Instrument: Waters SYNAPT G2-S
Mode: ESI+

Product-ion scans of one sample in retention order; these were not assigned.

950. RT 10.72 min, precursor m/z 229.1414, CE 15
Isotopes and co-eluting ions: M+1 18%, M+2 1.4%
strong (>30%): 106.0626 131.0763 143.0716 146.0976 147.0766 154.0812 160.0964 172.0753 174.1013 174.1262 176.1226 187.1185 189.1448 203.8492 212.0636

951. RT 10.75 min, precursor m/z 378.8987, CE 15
strong (>30%): 132.0803 132.9827 144.1257 200.8654 297.1719 323.1781 334.3690 349.2076

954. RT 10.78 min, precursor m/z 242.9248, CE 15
strong (>30%): 101.1170 115.0406 120.9544 121.0772 124.0968 128.9717 140.8822 146.0726 151.8361 160.0891 170.8312 184.9781 188.0830 192.7688 195.2105 201.1279 228.1743 233.0250

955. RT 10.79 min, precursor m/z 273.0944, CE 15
strong (>30%): 107.0600 122.0700 122.0819 139.1600 148.0888 154.0751 212.1173
medium (5-30%): 157.0858 177.1046 259.1793 262.1090

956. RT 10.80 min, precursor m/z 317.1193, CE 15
strong (>30%): 209.1093 210.8210 258.1628 317.1227
medium (5-30%): 200.1176 263.1365 288.2549 299.1306

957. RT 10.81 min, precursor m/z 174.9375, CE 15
strong (>30%): 120.0741 136.0226 136.0838 144.0791 145.0771 148.0871 158.0477 159.0982 162.0868
medium (5-30%): 106.1369 108.0802 115.0530 119.0618 143.0764 149.1058 160.0852 160.1012 162.1020

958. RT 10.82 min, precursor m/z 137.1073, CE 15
strong (>30%): 104.6651 137.1104
medium (5-30%): 120.0826

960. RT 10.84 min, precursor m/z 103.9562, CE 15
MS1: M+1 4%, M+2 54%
strong (>30%): 100.4513

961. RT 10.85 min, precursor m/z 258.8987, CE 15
strong (>30%): 117.1057 158.0622 177.8576 178.8950 179.1201 188.1160 190.1228 197.1050 200.1415 218.1045 244.2994

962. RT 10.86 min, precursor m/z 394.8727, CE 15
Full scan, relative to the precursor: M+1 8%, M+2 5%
strong (>30%): 122.9249 126.9765 159.1713 167.8917 178.1373 210.9004 234.8090 309.6896 337.0517 359.1123 384.3940 386.8681

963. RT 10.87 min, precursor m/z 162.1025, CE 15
strong (>30%): 119.0584 122.0964 131.0749 133.0889 135.0912 145.9130 147.0661 148.0709 149.1086 150.0243 157.9136

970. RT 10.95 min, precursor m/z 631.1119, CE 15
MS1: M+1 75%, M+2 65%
strong (>30%): 631.1095
medium (5-30%): 122.9262 322.8676
weak (<5%): 134.8252 158.9669 169.1273 226.9546 242.9290 258.8979 288.8523 344.7762 349.8110 359.0628 504.8141 540.1119 560.7028 616.7110 629.3889

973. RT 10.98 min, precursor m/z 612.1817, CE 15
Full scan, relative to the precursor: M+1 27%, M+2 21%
strong (>30%): 122.9251 147.0655 149.0443 221.0865 222.0878 266.9997 267.9926 268.0005 282.0523 355.0732 356.0696 357.0703 400.9973 402.9806
medium (5-30%): 268.9979 281.0533 355.0653 416.0362

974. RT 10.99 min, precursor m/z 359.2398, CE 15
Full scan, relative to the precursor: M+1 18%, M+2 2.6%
strong (>30%): 359.2418
medium (5-30%): 157.0777 185.1121 209.1221 296.9212 320.1476 326.9686 344.0679
weak (<5%): 117.0707 225.2256 233.8889 246.0947 263.0972 293.1372

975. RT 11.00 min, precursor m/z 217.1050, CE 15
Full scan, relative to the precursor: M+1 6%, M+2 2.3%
strong (>30%): 103.0527 107.0491 109.0104 120.0644 128.0419 134.0718 143.0835 146.0582 150.0361 150.1112 160.0512 172.0858 176.1035 177.1090 180.1259 189.0676 191.1306
medium (5-30%): 149.0994

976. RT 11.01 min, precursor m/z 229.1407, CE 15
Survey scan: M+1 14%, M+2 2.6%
strong (>30%): 109.0728 128.0624 130.9651 132.0798 147.0962 148.0883 159.0913 160.0902 173.1352 190.1070 190.1352 200.1143 201.0463 214.1048 226.1311 229.1399
medium (5-30%): 184.1385

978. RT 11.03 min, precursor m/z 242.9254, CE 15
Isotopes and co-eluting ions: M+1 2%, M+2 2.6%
strong (>30%): 102.9105 107.0599 114.9121 121.0839 121.1565 158.8737 169.9356 171.0885 175.9509 183.1030 184.1587 190.0780 192.9031 199.0955 217.2328 221.9422 228.9695 239.1621

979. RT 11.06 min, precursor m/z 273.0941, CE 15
strong (>30%): 117.0448 122.0963 150.1004 161.0830 175.1183 175.1806 178.1319 180.0821 217.0353 227.0693 233.8565 273.0903 273.0973

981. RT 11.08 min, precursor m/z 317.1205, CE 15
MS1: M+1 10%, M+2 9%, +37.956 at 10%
strong (>30%): 154.9695 194.9601 198.0986 198.1117 229.0819 235.0992 265.1561 281.8587 317.1195

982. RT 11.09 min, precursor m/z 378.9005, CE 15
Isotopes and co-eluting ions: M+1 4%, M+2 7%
strong (>30%): 135.0930 152.9144 174.0139 176.9902 211.0614 239.1671 247.0897 323.2232 324.9885 336.1779 338.3854 354.1784

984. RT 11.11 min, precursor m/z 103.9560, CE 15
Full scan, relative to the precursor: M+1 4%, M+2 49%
strong (>30%): 101.2396 101.8249

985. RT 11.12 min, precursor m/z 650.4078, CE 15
strong (>30%): 370.9673 650.4084
medium (5-30%): 258.7959 263.2768 278.9907 320.8645 337.1595 380.7202 384.1585 387.8621 428.2316 492.7278 501.5291 528.1469 563.2579 575.8901 594.9682 646.4061

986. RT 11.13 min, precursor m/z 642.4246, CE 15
strong (>30%): 256.9569 445.1450 454.8649 475.8290 479.4641 528.9308 612.1401 642.4169
medium (5-30%): 238.8192 257.0130 314.6587 315.2666 439.1649 457.8738 504.4064 522.8221 532.1021 632.6719

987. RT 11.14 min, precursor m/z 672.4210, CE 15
strong (>30%): 103.9215 122.9264 123.1363 162.9011 202.8816 240.9822 300.7999 300.8864 318.8947 323.1904 409.4381 436.0114 563.9734 586.4974 604.2159 604.4818 606.2910 643.2864

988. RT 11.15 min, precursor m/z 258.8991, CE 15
strong (>30%): 124.9232 131.0862 132.0504 144.0799 179.1192 185.0970 190.1079
medium (5-30%): 149.0687 174.1004 202.1585 243.1567

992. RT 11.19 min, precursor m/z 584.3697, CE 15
strong (>30%): 200.9308 206.8637 283.0721 310.3727 311.2880 402.0293 405.3096 464.7400 474.2856 474.5524 486.8738 503.8177 521.5737 530.3543 541.4074 543.7838 547.7281 569.1801

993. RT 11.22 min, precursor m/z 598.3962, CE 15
strong (>30%): 122.9253 123.9436 178.0063 190.9106 193.9636 218.9874 228.9819 232.8118 258.8996 270.7129 290.8581 395.8387 455.2505 455.3449 551.7655 596.8945 598.3893

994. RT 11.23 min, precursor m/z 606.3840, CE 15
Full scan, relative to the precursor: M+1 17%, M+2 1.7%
strong (>30%): 143.8378 180.9930 200.8634 221.0850 250.8652 250.9526 250.9666 266.9980 318.7906 326.9677 355.0709 438.9831 439.2050
medium (5-30%): 167.9549 268.9221 281.0497 404.3073 495.2580

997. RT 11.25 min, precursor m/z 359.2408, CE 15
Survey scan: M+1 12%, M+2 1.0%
strong (>30%): 359.2396
medium (5-30%): 163.1221 184.0319 198.1037 226.9759 236.0509 237.1763 242.2799 251.2674 315.1434
weak (<5%): 122.9258 158.0580 241.0975 268.2935

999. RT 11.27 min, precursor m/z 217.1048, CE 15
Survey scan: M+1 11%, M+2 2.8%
strong (>30%): 120.0827 121.0380 163.0294 176.1197 192.2173 201.0894 201.1266
medium (5-30%): 108.0937 111.0818 127.0678 128.0641 131.0843 140.0488 148.0863 149.1089 157.0050 174.1033 175.0996

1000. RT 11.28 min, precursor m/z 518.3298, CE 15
strong (>30%): 148.1175 180.9870 233.0707 245.9530 282.0502 325.1007 353.1695 386.3013 436.7354 504.0745

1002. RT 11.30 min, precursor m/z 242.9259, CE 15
strong (>30%): 103.9036 116.8610 124.0881 135.0807 138.0747 154.1465 160.1156 163.0962 165.1155 189.2148 195.8615 195.8673 196.2286 205.8965 209.8291 210.8783 211.0612 226.0410

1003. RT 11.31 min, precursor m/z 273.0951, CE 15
strong (>30%): 103.0891 145.0940 171.9243 172.0981 173.1069 176.1441 197.1060 214.1626 219.1250 225.1624 225.8467 232.1154 236.1483 273.0952

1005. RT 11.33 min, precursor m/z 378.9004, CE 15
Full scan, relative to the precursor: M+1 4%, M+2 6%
strong (>30%): 136.0864 195.0029 279.1636 287.1240
medium (5-30%): 162.0190 171.0575 171.0623 217.8377

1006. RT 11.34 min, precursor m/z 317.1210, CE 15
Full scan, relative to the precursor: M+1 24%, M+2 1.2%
strong (>30%): 210.8624 261.1145 317.1254
medium (5-30%): 174.0665 202.1196 235.1016 240.1003 251.1429 260.1971 278.1618 301.1793 303.1401 306.7643

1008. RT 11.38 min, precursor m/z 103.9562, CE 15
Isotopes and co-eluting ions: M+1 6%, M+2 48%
strong (>30%): 103.1558

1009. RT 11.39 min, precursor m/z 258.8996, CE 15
strong (>30%): 101.8554 105.0453 122.9250 124.8370 145.0850 148.0852 150.1031 158.0854 177.0746 181.0923 182.9770 184.1112 188.0939 192.9115 196.8628 200.0787 203.1327 215.0115

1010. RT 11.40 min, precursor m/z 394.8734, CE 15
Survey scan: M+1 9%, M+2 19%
strong (>30%): 122.9250 190.0959 216.8386 223.1371 283.3466 297.8431 328.9125 350.2390 352.2048 354.3781

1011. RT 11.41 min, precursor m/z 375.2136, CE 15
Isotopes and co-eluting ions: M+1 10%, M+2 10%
strong (>30%): 150.1326 153.0697 240.0013 261.0247 281.0902 281.1890 292.1974 297.1232 306.1693 311.0798 330.1193 358.9538 375.2140
medium (5-30%): 193.1016 254.1374

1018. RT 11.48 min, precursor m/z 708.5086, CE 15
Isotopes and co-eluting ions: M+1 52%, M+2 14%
strong (>30%): 495.2653 496.2657 551.3217 607.3875 663.4517 663.4611 664.4526
medium (5-30%): 149.0199 327.0795 383.1384 439.1947 439.2031 439.2143 551.3333 552.3254 607.4011 650.1546 708.5182

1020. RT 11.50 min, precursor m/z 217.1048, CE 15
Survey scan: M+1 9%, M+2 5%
strong (>30%): 107.0601 108.0026 109.9506 123.0062 132.1292 133.0795 143.0736 144.0784 145.9604 149.1087 160.0847 161.0796 163.0309 178.1336 178.9864 183.1488 191.0937 203.0934

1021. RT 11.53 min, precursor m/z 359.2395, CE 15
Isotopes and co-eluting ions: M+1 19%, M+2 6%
strong (>30%): 359.2405
medium (5-30%): 315.1461 321.1534

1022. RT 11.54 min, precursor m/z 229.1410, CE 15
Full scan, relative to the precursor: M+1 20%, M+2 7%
strong (>30%): 124.1431 146.0949 171.1154 172.1052 173.0818 174.1001 183.0911 189.1190 212.2376 213.0981 229.1430

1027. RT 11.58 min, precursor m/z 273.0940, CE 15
strong (>30%): 107.0892 119.0887 133.0920 150.1008 180.0768 181.0901 214.1309 215.1192 215.1357 229.1447 230.1780
medium (5-30%): 187.9420 189.0533

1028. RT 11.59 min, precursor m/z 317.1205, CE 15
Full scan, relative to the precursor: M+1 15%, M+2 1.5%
strong (>30%): 317.1169
medium (5-30%): 106.0660 161.0115 175.1147 199.1348 202.9935 218.1634 249.9856 301.2008 313.2844

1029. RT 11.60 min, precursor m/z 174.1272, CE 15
strong (>30%): 123.0826 130.0661 131.0600 133.0765 143.0703 144.0833 147.0766 149.1217 153.8603 156.0805 160.1152
medium (5-30%): 130.1226 132.0829 133.0644 137.0825 142.0513

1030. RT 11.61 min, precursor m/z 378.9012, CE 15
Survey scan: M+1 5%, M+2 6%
strong (>30%): 121.1007 186.9168 261.7678 275.2273

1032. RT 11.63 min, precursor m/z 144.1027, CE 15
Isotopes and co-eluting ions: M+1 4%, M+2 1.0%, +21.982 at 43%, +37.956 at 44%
strong (>30%): 103.9552 104.0638 105.9555 106.0536 113.1177 117.9656 125.9100 126.0547 129.8818 136.1449 140.1697 144.0995

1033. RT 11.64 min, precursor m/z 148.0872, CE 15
strong (>30%): 104.9985 108.0764 109.0773 117.0588 120.0706 121.0791 133.0475 134.0730 135.0660

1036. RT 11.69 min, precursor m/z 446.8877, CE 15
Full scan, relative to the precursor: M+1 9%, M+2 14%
strong (>30%): 149.0220 162.9942 174.9406 238.1398 412.0291 432.1388

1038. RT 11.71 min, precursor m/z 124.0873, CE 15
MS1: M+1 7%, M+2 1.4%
strong (>30%): 105.9352 124.0871
medium (5-30%): 103.0558 103.8793 116.9370 116.9988 118.8365 122.0964 122.1021

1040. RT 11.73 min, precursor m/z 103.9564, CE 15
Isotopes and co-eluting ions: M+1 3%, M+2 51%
strong (>30%): 104.2338

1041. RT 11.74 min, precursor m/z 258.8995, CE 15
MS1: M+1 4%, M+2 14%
strong (>30%): 137.0953 144.0899 145.0764 160.0958 162.1044 204.1098 208.1055 226.0814

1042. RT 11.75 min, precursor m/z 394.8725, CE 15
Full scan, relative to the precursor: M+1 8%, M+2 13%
strong (>30%): 106.0644 122.9244 161.1344 183.0525 194.0806 251.0966 260.9908

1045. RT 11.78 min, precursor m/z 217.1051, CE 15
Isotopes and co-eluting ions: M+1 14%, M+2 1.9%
strong (>30%): 107.0600 108.0707 120.0811 120.0907 149.0830 160.0482 160.0880 161.0962 168.0678 173.0815 173.1075 186.1250 202.1351 206.1602 217.1032

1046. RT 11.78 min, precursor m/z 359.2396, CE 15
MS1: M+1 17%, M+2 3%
strong (>30%): 359.2401
medium (5-30%): 117.8762 153.8333 156.8394 186.9201 224.0356 255.7377 266.7740 279.1408 282.1405 313.0823 341.6940

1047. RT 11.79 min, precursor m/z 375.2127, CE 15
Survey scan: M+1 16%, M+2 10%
strong (>30%): 181.8033 202.8883 240.1319 252.1846 278.7331 296.1600 358.1962
medium (5-30%): 104.1101 181.1023

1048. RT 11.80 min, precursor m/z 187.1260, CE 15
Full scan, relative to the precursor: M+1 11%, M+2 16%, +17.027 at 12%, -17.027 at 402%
strong (>30%): 154.0817 157.0650 173.1058
medium (5-30%): 103.0267 105.0446 109.0416 134.0948 146.8435 170.0984

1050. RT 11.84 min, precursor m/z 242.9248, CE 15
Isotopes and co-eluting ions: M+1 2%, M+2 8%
strong (>30%): 106.1028 129.0686 134.0874 146.1004 148.0857 159.0832 162.1409 168.8518 179.2128 192.1982 193.8987 195.0560 202.1582 204.8139 213.1026 216.1089 230.0449 230.1616

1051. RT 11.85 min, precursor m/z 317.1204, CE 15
strong (>30%): 317.1247
medium (5-30%): 138.1087 170.9468 180.9884 201.9617 202.1632 226.2217 231.8579 239.0900 275.2688 287.2536 300.7963 302.2734
